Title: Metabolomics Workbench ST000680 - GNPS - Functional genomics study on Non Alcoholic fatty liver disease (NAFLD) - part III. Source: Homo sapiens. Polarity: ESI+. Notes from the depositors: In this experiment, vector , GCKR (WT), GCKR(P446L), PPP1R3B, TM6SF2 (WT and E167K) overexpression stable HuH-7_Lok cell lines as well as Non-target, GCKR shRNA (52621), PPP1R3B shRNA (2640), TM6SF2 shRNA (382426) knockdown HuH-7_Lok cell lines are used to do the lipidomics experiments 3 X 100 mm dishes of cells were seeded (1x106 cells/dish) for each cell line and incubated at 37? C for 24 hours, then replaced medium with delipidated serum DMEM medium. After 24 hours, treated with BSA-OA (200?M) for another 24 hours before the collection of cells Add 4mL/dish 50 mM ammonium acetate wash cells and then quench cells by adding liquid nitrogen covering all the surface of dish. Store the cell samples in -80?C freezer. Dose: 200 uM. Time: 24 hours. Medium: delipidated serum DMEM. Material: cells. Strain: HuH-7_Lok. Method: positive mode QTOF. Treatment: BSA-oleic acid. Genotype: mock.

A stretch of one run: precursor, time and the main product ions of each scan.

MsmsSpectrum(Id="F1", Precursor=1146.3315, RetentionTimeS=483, mass=np.array([267.0065, 281.0524, 297.0912, 341.0184, 355.0686, 371.1013, 415.0323, 429.0900, 445.1158, 503.1111, 519.1355, 519.1569, 577.1184, 593.1405, 651.1339, 835.6596, 835.6861, 836.0962, 836.1780, 1111.2751, 1111.3180, 1146.3241]), y=np.array([9, 31, 18, 36, 138, 130, 12, 121, 91, 36, 15, 17, 7, 6, 6, 11, 6, 10, 14, 119, 22, 1000]))

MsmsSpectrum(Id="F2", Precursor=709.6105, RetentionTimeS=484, mass=np.array([72.0463, 88.0775, 88.1128, 89.0724, 89.1150, 339.2841, 423.3760, 551.3221, 603.5214, 621.5601, 643.5054, 643.5433, 649.5278, 650.5478, 664.4363, 664.4745, 674.5472, 692.5594, 692.5885, 707.3868]), y=np.array([70, 141, 1000, 348, 160, 184, 54, 24, 83, 39, 40, 145, 73, 40, 148, 94, 27, 75, 164, 55]))

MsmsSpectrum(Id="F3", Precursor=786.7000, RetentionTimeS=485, mass=np.array([184.0732, 606.6171, 624.6289, 784.0850]), y=np.array([1000, 436, 684, 30]))

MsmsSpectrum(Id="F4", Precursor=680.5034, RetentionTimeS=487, mass=np.array([439.2041, 495.2661, 551.3290, 607.3928, 663.4538]), y=np.array([53, 196, 223, 328, 1000]))

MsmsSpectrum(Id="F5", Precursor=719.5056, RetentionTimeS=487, mass=np.array([319.1990, 321.2101, 347.2296, 377.2372, 403.2585, 578.5178, 599.4867, 603.4702, 659.4921]), y=np.array([33, 777, 58, 98, 24, 105, 59, 51, 1000]))

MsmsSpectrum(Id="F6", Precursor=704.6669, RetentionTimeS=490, mass=np.array([59.0640, 184.0724, 185.0756, 262.2545, 306.2159, 313.2718, 340.2940, 341.3109, 366.3160, 563.5167, 610.6010, 628.6186, 628.6398, 687.5469, 687.5928, 702.4216, 704.6604]), y=np.array([106, 124, 30, 16, 9, 11, 21, 9, 9, 12, 24, 8, 8, 6, 28, 9, 1000]))

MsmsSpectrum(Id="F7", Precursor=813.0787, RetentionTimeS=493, mass=np.array([184.0724, 264.2651, 264.2800, 265.2694, 607.5901, 627.5508, 628.5185, 628.5460, 628.5772, 632.6339, 633.6180, 633.6434, 634.6440, 650.6427, 651.6500, 753.5372, 753.5760, 788.6145, 794.6606, 794.7037, 795.6605, 795.6895]), y=np.array([1000, 216, 71, 172, 107, 117, 62, 54, 93, 863, 70, 125, 219, 937, 71, 51, 94, 122, 52, 79, 70, 123]))

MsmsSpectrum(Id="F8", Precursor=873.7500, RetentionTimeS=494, mass=np.array([184.0732, 185.0762, 186.0780, 815.6998]), y=np.array([245, 44, 27, 1000]))

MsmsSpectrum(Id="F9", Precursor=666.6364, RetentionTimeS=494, mass=np.array([314.2749, 339.2882, 340.2923, 341.2969, 342.3069, 364.2909, 365.3020, 366.3086, 367.3114, 629.5480, 630.5492, 631.5547, 648.6277, 649.5659]), y=np.array([22, 60, 106, 76, 21, 20, 47, 64, 53, 30, 48, 1000, 80, 138]))

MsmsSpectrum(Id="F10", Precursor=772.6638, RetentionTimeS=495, mass=np.array([184.0728, 631.5615, 671.5560, 772.6529]), y=np.array([197, 80, 7, 1000]))

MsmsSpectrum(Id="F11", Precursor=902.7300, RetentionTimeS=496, mass=np.array([184.0727, 603.5327, 815.6904, 844.6758, 870.6960, 902.7173]), y=np.array([87, 529, 51, 1000, 21, 413]))

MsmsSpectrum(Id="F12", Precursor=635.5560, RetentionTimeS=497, mass=np.array([236.2371, 250.2529, 251.2558, 268.2637, 269.2667, 339.2895, 587.5944, 599.5943, 616.5999, 617.5438, 617.6049]), y=np.array([26, 198, 131, 28, 20, 22, 26, 96, 23, 35, 1000]))
